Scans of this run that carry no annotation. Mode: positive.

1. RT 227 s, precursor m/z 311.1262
95.0847[9]
101.0588[5]
142.9385[23]
151.1116[6]
181.0775[7]
183.0674[8]
187.1490[5]
228.0444[8]
237.1223[6]
295.2217[7]
295.2486[6]
311.1254[100]

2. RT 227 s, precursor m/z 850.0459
155.9806[4]
175.9910[6]
212.9140[3]
227.9240[6]
235.9808[3]
241.9484[3]
245.9346[7]
246.9173[3]
247.9308[4]
248.9120[4]
254.9747[4]
317.9427[3]
319.9337[4]
320.9193[6]
339.9291[3]
451.9536[3]
452.9675[3]
454.9440[3]
471.9742[3]
543.9706[3]
563.9673[5]
583.2540[3]
655.9633[7]
675.9796[14]
808.0026[100]
809.0085[13]
810.0152[3]
850.0500[5]

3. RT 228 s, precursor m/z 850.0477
183.9516[3]
185.9478[4]
208.9145[3]
227.9296[5]
234.9611[4]
245.9366[7]
246.9192[4]
247.9328[7]
248.9292[3]
299.9268[5]
317.9337[4]
319.9391[5]
409.9436[3]
431.9607[4]
451.9547[3]
523.9579[4]
543.9475[4]
583.2551[5]
583.9687[3]
655.9731[4]
675.9792[10]
676.0469[3]
676.9766[8]
694.0093[4]
695.9911[4]
808.0012[100]
809.0057[14]
810.0136[3]

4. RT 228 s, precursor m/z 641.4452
95.0832[3]
105.0668[3]
107.0841[9]
121.0950[4]
131.0867[4]
133.1072[5]
135.1148[7]
147.1134[10]
149.1305[7]
161.1325[9]
164.1521[3]
175.1448[6]
181.1214[4]
191.1439[6]
193.1265[3]
199.9800[4]
215.1786[10]
229.1906[7]
235.1688[4]
243.2093[9]
247.1653[5]
261.1830[4]
275.2069[4]
321.2556[3]
339.2725[8]
357.2785[100]
358.2796[16]
375.2834[8]

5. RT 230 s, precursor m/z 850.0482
167.9389[3]
182.9601[3]
183.9535[6]
212.9182[7]
227.9217[4]
228.9297[4]
232.9178[4]
243.9401[4]
244.9185[4]
245.9368[28]
246.9179[7]
247.9300[10]
266.9331[5]
299.9268[4]
313.1227[4]
317.9383[5]
348.9749[4]
359.9414[4]
451.9568[4]
523.9424[5]
563.9777[9]
675.9796[17]
676.9803[3]
693.9847[8]
695.9836[9]
807.9997[100]
809.0096[16]
850.0469[11]

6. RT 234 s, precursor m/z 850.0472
161.0302[5]
182.9724[3]
185.9601[8]
212.9121[4]
216.9580[4]
227.9109[4]
243.9443[4]
245.9410[10]
247.9275[4]
248.9159[10]
272.9099[4]
299.9217[4]
320.9099[4]
320.9302[4]
339.9423[8]
359.9458[9]
451.9513[3]
471.9608[6]
563.9534[5]
583.9617[4]
584.2524[3]
631.3395[3]
675.9837[15]
693.9999[5]
808.0020[100]
809.0019[14]
809.9932[4]
850.0510[5]

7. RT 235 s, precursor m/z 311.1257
83.0857[9]
91.0539[10]
105.0677[9]
123.0584[7]
124.0868[10]
130.0793[8]
141.0485[8]
142.9482[14]
144.9347[10]
179.1018[9]
180.1073[7]
189.9251[6]
231.1613[8]
235.1705[7]
255.0898[7]
265.1525[8]
274.0979[7]
288.1949[11]
311.1267[100]

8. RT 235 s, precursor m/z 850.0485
125.9942[3]
183.9497[5]
228.9122[3]
241.9438[4]
243.9379[3]
244.9457[3]
245.9340[6]
246.9186[3]
247.9315[4]
266.9284[4]
311.1338[3]
312.1292[4]
313.1185[3]
319.9272[9]
431.9417[6]
451.9454[6]
543.9646[3]
563.9589[6]
583.9742[4]
655.9500[4]
675.9798[15]
676.9826[3]
693.9883[4]
695.9937[3]
789.9861[3]
807.9953[100]
808.9954[21]
810.0117[4]

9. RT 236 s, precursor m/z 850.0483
173.9960[5]
175.9856[2]
183.9504[2]
212.9141[3]
228.9240[2]
243.9426[5]
245.9362[12]
246.9274[3]
268.9106[2]
297.9288[2]
299.9307[4]
312.1288[3]
319.9332[6]
523.9657[2]
543.9537[4]
563.9756[2]
583.9633[2]
655.9739[2]
656.9881[2]
675.9794[8]
695.9917[2]
808.0018[100]
808.1058[4]
809.0067[14]
850.0383[8]

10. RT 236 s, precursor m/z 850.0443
117.9831[3]
167.9390[3]
175.9878[5]
200.9353[3]
212.9152[3]
246.9182[7]
247.9302[10]
250.9161[6]
265.0075[3]
299.9220[10]
311.0995[3]
312.1258[3]
313.1223[3]
317.9344[7]
319.9328[10]
359.9497[9]
412.2554[3]
431.9333[3]
451.9493[3]
563.9648[11]
583.9827[4]
635.9664[3]
655.9808[5]
675.9799[17]
808.0010[100]
808.1179[3]
809.0023[25]
850.0459[10]

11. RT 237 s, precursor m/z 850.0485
182.9711[6]
183.9523[4]
227.9117[4]
243.9447[9]
245.9355[6]
246.9222[5]
247.9298[6]
248.9180[5]
256.9645[4]
266.9290[4]
299.9251[4]
319.9326[5]
337.9465[3]
339.9430[4]
357.9464[4]
372.9872[3]
431.9525[3]
431.9846[3]
451.9610[6]
543.9683[10]
563.9709[7]
583.9741[7]
675.9751[10]
676.0288[4]
696.0063[6]
807.9981[100]
809.0096[12]
810.0004[3]

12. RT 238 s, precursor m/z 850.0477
75.0064[2]
154.9969[6]
173.9846[2]
182.9697[6]
212.9154[5]
227.9256[5]
243.9424[7]
245.9405[17]
246.9208[17]
254.9729[3]
254.9866[3]
278.9775[2]
297.9702[3]
300.9267[3]
304.9240[3]
317.9356[8]
319.9313[3]
359.9496[6]
451.9561[4]
523.9592[5]
543.9670[4]
563.9745[7]
675.9833[16]
676.9716[4]
693.9764[4]
695.9941[4]
808.0038[100]
808.9932[17]

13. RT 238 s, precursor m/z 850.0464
149.9444[3]
155.9757[3]
189.9452[3]
212.9127[5]
225.9376[3]
232.8962[3]
236.9597[2]
243.9474[4]
245.9339[14]
246.9173[17]
248.9157[11]
255.9733[3]
262.9371[2]
299.9275[8]
304.9089[4]
312.2478[3]
359.9552[3]
406.0199[3]
448.0374[2]
451.9388[3]
543.9578[4]
563.9695[7]
635.9666[3]
655.9719[4]
675.9673[8]
807.5175[2]
808.0018[100]
809.0076[32]

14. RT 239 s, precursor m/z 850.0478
227.9290[6]
232.9214[5]
234.9672[4]
243.9431[4]
245.9350[17]
246.9206[8]
247.0036[4]
248.9159[4]
297.9255[3]
299.9246[5]
304.9261[3]
312.1628[3]
328.9581[3]
339.9339[4]
431.9508[6]
437.2141[3]
451.9496[4]
521.6720[3]
543.9578[11]
563.9694[7]
655.9669[9]
675.9720[8]
693.9869[4]
807.2358[3]
808.0034[100]
809.0021[22]
810.0034[6]
850.0504[9]

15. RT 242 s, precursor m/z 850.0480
145.0426[2]
175.9891[4]
212.9132[4]
227.9321[5]
228.9102[4]
243.9405[8]
244.9278[5]
245.9406[7]
246.9200[5]
254.9679[3]
259.9391[2]
311.1267[3]
313.1212[3]
359.9444[5]
411.9358[2]
480.0040[3]
543.9711[2]
563.9584[3]
655.9622[3]
655.9979[3]
675.9825[10]
676.9834[4]
693.9934[4]
694.9904[3]
695.9939[3]
807.9995[100]
809.0032[17]
850.0500[10]

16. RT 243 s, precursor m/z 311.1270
89.0606[4]
99.9885[6]
142.9373[16]
148.1280[4]
160.9498[4]
161.0964[4]
209.0808[4]
237.1461[4]
250.2066[4]
255.1577[4]
265.1061[4]
275.2018[6]
293.2056[6]
309.2264[3]
311.1232[100]

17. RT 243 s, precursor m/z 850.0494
128.0102[2]
212.9126[2]
242.9383[2]
243.9438[3]
245.9385[11]
246.9214[7]
247.9431[2]
299.9295[4]
313.1298[2]
318.9231[4]
319.9293[5]
328.9785[2]
411.9279[3]
431.9445[3]
452.9442[2]
472.9659[2]
543.9630[7]
552.9606[2]
563.9628[4]
583.9652[4]
655.9682[3]
656.0649[3]
675.9843[11]
807.9984[100]
808.9960[14]
809.1012[3]
810.0016[5]
850.0475[9]

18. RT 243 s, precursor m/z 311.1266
113.1000[5]
142.9384[27]
145.9416[6]
149.0631[4]
171.0883[4]
229.1914[4]
256.0758[4]
256.1353[6]
267.2442[5]
277.2047[6]
309.3133[6]
311.1241[100]

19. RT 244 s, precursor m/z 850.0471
175.9906[5]
183.9171[3]
183.9508[4]
215.9713[4]
227.9279[4]
228.9106[5]
229.9185[5]
243.9356[5]
245.9354[8]
246.9200[5]
247.9268[6]
250.9014[3]
264.9232[3]
266.9296[3]
311.1122[3]
319.9494[3]
357.9568[5]
359.9434[5]
543.9670[3]
563.9673[6]
635.9607[5]
655.9780[7]
675.9732[19]
676.9787[5]
790.0042[3]
808.0025[100]
809.0075[21]
810.0112[3]

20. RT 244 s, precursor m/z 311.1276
85.0292[42]
109.1009[27]
133.1016[34]
142.9110[28]
142.9330[100]
160.1185[28]
165.1254[42]
221.1269[25]
251.1627[67]
255.1453[27]
265.2158[48]
274.1139[31]
295.2351[42]
309.1386[28]
309.1998[45]

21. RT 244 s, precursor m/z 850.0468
169.1012[3]
185.9552[2]
212.9147[4]
216.9397[3]
227.9188[3]
239.9697[2]
243.9418[6]
244.9352[5]
245.9349[9]
246.9204[16]
247.9297[3]
248.9189[6]
299.9286[5]
319.9320[6]
320.9141[2]
338.9323[3]
349.9680[3]
357.9451[3]
359.9455[2]
503.9466[2]
543.9626[7]
583.9712[3]
655.9888[3]
675.9828[13]
695.9830[4]
808.0029[100]
809.0093[16]
810.0099[3]

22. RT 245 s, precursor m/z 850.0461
175.9871[3]
183.9576[3]
223.9316[2]
228.9134[5]
236.9635[3]
243.9200[2]
243.9419[6]
245.9375[13]
245.9866[3]
246.9201[4]
247.9306[3]
317.9301[3]
319.9366[3]
357.9535[2]
391.9380[3]
431.9504[6]
563.9692[6]
635.9735[2]
655.9787[4]
675.9775[7]
693.9942[2]
796.8856[3]
808.0023[100]
809.0017[20]

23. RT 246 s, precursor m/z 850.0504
192.0042[3]
225.9173[3]
226.9139[3]
227.9196[4]
236.9350[3]
243.9390[5]
245.9354[13]
246.9180[7]
247.9258[3]
266.9289[3]
267.9948[3]
287.9997[4]
295.9807[3]
319.1908[3]
319.9394[4]
359.9262[3]
431.9429[2]
449.9701[3]
472.9512[3]
543.9616[7]
583.9744[3]
655.9733[4]
675.9750[9]
676.9880[5]
695.9916[3]
807.9982[100]
809.0090[21]
850.0412[11]

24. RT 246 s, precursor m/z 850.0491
174.0025[3]
175.9908[6]
182.9693[4]
228.9313[3]
232.9231[3]
235.9752[3]
245.9328[5]
250.9002[3]
263.9439[3]
299.9280[6]
313.9458[3]
317.9341[3]
319.9348[6]
321.9363[2]
359.9415[3]
431.9547[3]
436.9461[4]
451.9509[3]
523.9503[3]
563.9692[7]
675.9770[14]
676.9747[2]
693.9858[6]
695.9897[3]
808.0020[100]
809.0007[25]
809.9989[5]
850.0542[4]

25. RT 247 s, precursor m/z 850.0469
175.9910[4]
183.9533[3]
212.9113[3]
220.9648[4]
234.9637[4]
242.9273[3]
245.9339[14]
246.9215[3]
247.9286[4]
250.9087[4]
299.9232[6]
312.1292[3]
317.9372[4]
318.9173[3]
319.9298[3]
359.9420[3]
431.9445[3]
471.9584[7]
543.9607[7]
563.9640[9]
574.0165[4]
675.9817[17]
676.9794[3]
694.0084[6]
807.8732[3]
807.9998[100]
809.0018[15]
850.0441[4]

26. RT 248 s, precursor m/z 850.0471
204.1717[4]
210.9200[5]
212.9134[4]
227.9265[6]
228.9103[5]
232.9200[6]
241.9467[4]
245.9348[8]
246.9198[9]
247.9308[4]
248.9115[5]
268.9221[4]
285.9929[4]
299.9248[5]
317.9437[5]
319.9515[6]
340.9257[7]
430.9769[4]
431.9496[5]
451.9521[7]
471.9514[5]
563.9836[8]
655.9724[6]
675.9813[15]
695.9877[7]
808.0011[100]
808.9927[22]
850.0421[8]

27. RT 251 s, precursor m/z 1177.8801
195.1380[3]
215.1786[4]
221.1543[3]
243.2101[3]
247.1692[3]
261.1851[3]
275.1987[2]
321.2581[3]
339.2688[9]
357.2784[100]
358.2823[28]
359.2848[4]
375.2907[8]
376.2917[2]
767.5822[2]
785.5929[36]
786.5947[17]
787.5991[4]

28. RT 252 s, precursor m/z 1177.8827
161.1319[2]
175.1484[2]
189.1639[2]
195.1368[2]
201.1636[2]
215.1793[3]
221.1533[4]
229.1951[2]
243.2088[3]
247.1709[3]
261.1854[3]
275.1997[2]
321.2556[2]
339.2678[7]
340.2711[2]
357.2794[100]
358.2822[27]
359.2851[3]
375.2884[7]
376.2953[2]
767.5823[3]
785.5933[33]
786.6000[14]
787.6057[4]

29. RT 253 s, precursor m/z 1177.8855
109.0184[4]
121.1054[4]
175.1173[6]
177.0932[5]
181.0787[5]
189.1628[5]
197.1324[5]
200.9731[4]
209.1618[5]
243.2194[6]
244.2187[4]
255.0809[6]
280.1783[6]
299.0839[5]
339.2543[5]
355.2569[6]
357.2783[100]
358.2837[51]
359.2495[6]
375.2988[11]
398.8264[6]
460.2083[7]
464.7297[6]
486.2174[4]
689.3533[4]
767.5777[5]
785.5889[36]
786.5975[11]

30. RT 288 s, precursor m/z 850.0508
156.9935[8]
163.0674[6]
164.9676[6]
173.0095[9]
230.9436[6]
236.9692[10]
241.9522[7]
243.9443[8]
245.9328[21]
246.9186[15]
247.9473[9]
262.9381[7]
266.9314[7]
271.9296[6]
303.1476[6]
339.9430[11]
411.9396[10]
431.9541[8]
477.3130[8]
480.0138[7]
563.9600[16]
675.9817[18]
695.9901[9]
807.8472[7]
807.9462[11]
807.9991[100]
808.9984[11]
850.0599[18]

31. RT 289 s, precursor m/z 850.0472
90.0157[3]
149.9504[2]
161.0293[2]
183.9518[4]
212.9065[2]
227.9249[3]
228.9070[3]
228.9308[2]
232.9205[2]
236.9587[2]
243.9541[2]
245.9343[7]
246.9243[5]
248.9150[5]
254.9739[2]
256.9686[3]
264.9970[2]
329.9893[3]
348.9805[3]
523.9634[4]
544.9618[3]
655.9775[3]
675.9877[11]
693.9984[3]
695.9839[3]
807.9997[100]
809.0054[18]
850.0569[6]

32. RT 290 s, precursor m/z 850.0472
148.0774[3]
185.9512[3]
210.9198[3]
212.9147[3]
221.9425[3]
227.9279[3]
234.9641[3]
236.9609[3]
243.9406[2]
245.9359[12]
246.9200[7]
247.9385[3]
254.9754[2]
266.9398[3]
359.9426[3]
451.9475[3]
460.9938[3]
543.9642[3]
563.9560[3]
655.9935[5]
675.9832[9]
676.9937[3]
694.0320[3]
695.9935[4]
808.0029[100]
809.0006[21]
810.0019[3]
850.0528[6]

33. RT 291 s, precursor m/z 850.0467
164.9522[2]
165.9429[3]
175.9827[3]
183.9524[4]
197.0718[2]
227.9224[3]
243.9414[4]
245.9359[9]
246.0172[2]
246.9157[4]
248.9191[4]
250.9085[3]
297.9311[4]
317.9408[4]
319.9326[5]
359.9440[4]
469.9694[2]
523.9565[8]
543.9548[2]
563.9542[3]
675.9866[11]
693.9902[4]
695.9703[2]
807.8762[3]
808.0006[100]
809.0080[18]
810.0158[4]
850.0344[8]

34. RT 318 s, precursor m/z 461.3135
95.0777[9]
99.0165[8]
109.1048[8]
116.0460[51]
121.0995[11]
123.0795[9]
133.0997[16]
137.0999[11]
137.1304[8]
150.0984[8]
159.0537[70]
163.1110[9]
164.1055[11]
175.1481[9]
189.1769[10]
207.1736[11]
215.1788[13]
248.0718[10]
285.2560[16]
303.2348[10]
303.2683[100]
304.2733[17]
406.2305[8]
417.3051[9]
443.3620[24]
444.3530[27]
459.2801[14]
459.3296[14]

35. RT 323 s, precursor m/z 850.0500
133.9799[5]
136.0631[3]
153.9736[5]
164.0311[5]
165.9409[3]
234.9651[3]
245.9443[5]
246.9001[4]
246.9192[6]
269.1055[4]
281.1221[3]
301.9249[4]
314.9938[4]
319.9325[8]
337.9417[3]
360.9180[3]
460.0100[4]
509.3342[4]
512.7224[3]
544.9612[4]
563.9635[15]
642.8985[3]
675.9875[3]
808.0018[100]
808.9604[4]
809.0079[17]
838.9540[4]
850.0552[12]

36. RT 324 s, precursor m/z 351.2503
139.0682[5]
140.1068[3]
166.0527[3]
175.1465[4]
194.0973[3]
227.0299[5]
237.1133[4]
263.2321[2]
291.2388[12]
291.3110[5]
305.7347[4]
306.1841[2]
309.9952[3]
313.1265[3]
315.1747[2]
327.2629[3]
349.1543[4]
349.1919[4]
349.2381[3]
351.2508[100]

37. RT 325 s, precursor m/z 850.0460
139.0071[8]
167.9382[7]
197.0912[10]
227.9776[6]
236.9645[7]
239.1395[6]
243.9384[6]
245.9247[9]
249.0340[5]
287.1269[8]
300.9211[7]
321.2109[5]
335.9577[6]
337.9430[6]
339.9461[8]
431.9321[6]
472.9468[9]
493.1740[6]
553.0280[5]
563.9663[12]
640.4890[5]
675.9939[22]
706.0194[5]
747.3699[5]
807.9941[100]
808.9852[8]
832.5616[6]
850.0352[17]

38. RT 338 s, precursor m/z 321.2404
125.0617[6]
134.9966[5]
145.0490[8]
173.0232[7]
173.0709[13]
188.1170[5]
235.1246[5]
261.0890[14]
319.2221[6]
321.2430[100]

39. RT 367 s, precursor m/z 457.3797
81.0631[5]
84.0768[10]
86.0978[13]
95.0895[6]
96.0434[6]
124.0463[5]
124.0732[5]
131.0904[7]
148.0694[4]
150.0937[8]
152.1078[5]
164.1120[5]
167.0303[4]
178.1249[6]
220.1736[6]
248.2003[4]
270.1801[5]
299.2420[5]
307.1750[4]
311.2361[5]
328.2709[5]
349.1967[5]
373.2351[5]
384.3324[23]
401.3496[21]
402.3546[14]
403.3517[4]
457.3784[100]

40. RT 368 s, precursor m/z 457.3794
84.0794[4]
91.0518[1]
108.0823[1]
122.0598[2]
130.0509[1]
133.0927[1]
136.0752[2]
138.0861[1]
169.1276[2]
200.0637[1]
204.1416[2]
219.2128[2]
245.2162[2]
251.1739[2]
293.2206[1]
300.2700[2]
328.2611[4]
383.3352[2]
384.3254[20]
385.3322[4]
400.9956[1]
401.3530[22]
402.3546[9]
403.3571[1]
439.3582[3]
440.3479[1]
455.3665[2]
457.3795[100]

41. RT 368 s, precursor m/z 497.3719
97.0640[9]
109.0677[13]
159.8737[11]
160.0488[5]
190.0820[14]
225.1125[8]
237.1241[9]
241.1477[6]
272.1303[7]
412.1933[9]
434.3243[15]
437.2859[6]
465.9824[8]
479.3715[11]
497.3741[100]

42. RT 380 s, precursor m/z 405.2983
137.0545[7]
196.0121[5]
251.0859[6]
304.2932[8]
405.2928[100]

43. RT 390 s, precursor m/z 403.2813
97.0651[8]
128.0802[11]
187.0940[11]
301.1400[6]
338.8288[9]
343.2694[9]
344.2713[5]
360.1960[10]
370.7490[7]
401.3186[6]
403.2850[100]

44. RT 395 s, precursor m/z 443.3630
84.0845[10]
95.0831[12]
108.0438[11]
123.0412[5]
123.1141[14]
128.1088[14]
136.0757[8]
148.0775[9]
152.0802[11]
173.9837[9]
197.9996[12]
220.1381[11]
263.2360[12]
287.2000[7]
312.0351[13]
328.2680[14]
356.3334[10]
382.3091[12]
384.3202[19]
401.3463[26]
401.3896[8]
415.3713[9]
425.3348[6]
443.3615[100]

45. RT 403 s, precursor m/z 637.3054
105.0320[1]
117.0497[1]
132.0897[2]
147.1158[8]
151.0123[1]
158.1064[1]
180.0865[1]
227.0466[1]
239.0412[2]
260.9933[3]
284.8236[1]
295.1097[2]
313.1258[1]
337.0213[7]
338.0207[2]
388.8424[1]
393.0862[8]
394.0881[3]
469.1161[3]
520.3465[1]
525.1845[6]
581.2430[54]
582.2482[10]
582.3356[1]
583.2452[2]
612.0131[1]
634.4293[1]
637.3083[100]

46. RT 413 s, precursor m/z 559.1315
123.0415[5]
123.0810[5]
191.0045[3]
201.1258[5]
203.0851[4]
207.0250[4]
223.0605[13]
225.0374[7]
226.0419[4]
226.0661[4]
227.0433[11]
228.8732[5]
265.0204[6]
268.9927[4]
299.0761[4]
300.0608[3]
301.0643[8]
309.1614[3]
326.1649[5]
355.0731[3]
357.0707[6]
358.0690[4]
372.0743[6]
374.0964[5]
403.7336[9]
544.4519[5]
552.0879[3]
559.1316[100]

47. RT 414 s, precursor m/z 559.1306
91.0561[6]
92.0547[7]
123.0394[5]
166.9468[8]
193.0368[7]
197.0816[10]
209.0406[9]
223.0590[10]
225.0460[18]
226.0170[5]
227.0203[7]
267.0042[5]
286.0190[6]
286.9956[7]
287.0270[5]
298.9927[10]
299.0827[6]
300.0517[5]
300.8252[8]
324.9962[7]
332.1141[5]
357.0600[7]
373.0928[16]
379.3094[8]
395.2568[9]
448.1155[8]
454.0607[5]
559.1295[100]

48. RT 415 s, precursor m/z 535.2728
82.9443[2]
120.9741[2]
143.0235[2]
223.0643[3]
224.0576[3]
283.0482[2]
299.0582[2]
355.0679[4]
363.1699[2]
371.0928[4]
376.1674[2]
387.1618[2]
404.2063[4]
405.2052[10]
406.2130[5]
418.2057[2]
419.2242[12]
420.2253[6]
433.2020[4]
433.2476[2]
435.2507[8]
436.2558[4]
447.2183[7]
448.2248[3]
507.2880[2]
508.1159[2]
533.3873[3]
535.2720[100]

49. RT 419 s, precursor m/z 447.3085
101.0589[8]
133.9711[11]
173.0956[7]
195.1458[4]
200.0853[10]
231.1393[5]
309.1308[8]
348.2553[5]
355.2033[4]
368.0895[7]
375.3182[5]
387.2886[8]
389.1700[5]
396.7875[7]
443.3427[4]
445.3737[7]
447.3088[100]

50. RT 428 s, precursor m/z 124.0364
96.0447[19]
124.0377[100]

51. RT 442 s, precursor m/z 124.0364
123.0788[5]
124.0366[42]
124.0868[100]
